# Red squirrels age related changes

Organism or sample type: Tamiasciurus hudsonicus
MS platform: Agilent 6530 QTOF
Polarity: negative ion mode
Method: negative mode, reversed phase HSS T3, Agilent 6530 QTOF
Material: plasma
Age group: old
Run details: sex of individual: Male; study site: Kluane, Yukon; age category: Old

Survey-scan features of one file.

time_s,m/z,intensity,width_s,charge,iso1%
1047,712.299,2.7e3,36,-,-
1048,309.171,8.4e3,5,1,17
1048,644.310,5.2e3,5,1,38
1048,673.309,3.4e3,11,-,-
1048,323.109,3.8e3,8,-,-
1048,511.261,3.1e3,7,-,-
1048,272.110,2.1e3,6,-,-
1049,270.056,8.1e3,6,1,27
1049,399.249,2.6e3,3,-,-
1049,315.003,2.3e3,5,-,-
1049,141.128,1.1e4,5,1,11
1049,523.254,8.2e3,6,1,34
1049,440.188,8.1e3,4,1,42
1049,313.997,4.8e3,6,-,-
1049,313.005,3.7e3,5,-,-
1049,465.239,3.6e3,4,-,-
1049,429.208,3.5e3,6,1,22
1049,428.187,3.5e3,4,-,-
1049,287.060,2.7e3,6,-,-
1049,455.215,2.7e3,5,1,34
1049,332.057,2.6e3,6,1,36
1049,607.380,2.5e3,4,1,41
1049,459.226,2.4e3,5,1,32
1049,313.077,1.6e3,8,-,-
1050,311.999,6.2e3,6,-,-
1050,317.091,3.9e3,7,-,-
1050,601.363,1.7e3,4,1,27
1051,413.218,3.7e3,6,1,26
1051,285.206,2.6e3,7,1,22
1051,627.372,1.8e3,5,1,39
1052,345.158,3.6e3,12,2,33
1052,653.284,5.6e3,8,1,41
1053,333.206,2.3e3,6,-,-
1053,391.231,2.3e3,5,-,-
1053,287.612,1.8e3,32,-,-
1053,415.232,4.4e3,6,1,25
1054,361.166,2.2e3,5,1,27
1054,430.280,2.1e3,4,-,-
1055,329.155,2.8e3,5,-,-
1055,241.181,5.5e3,4,1,17
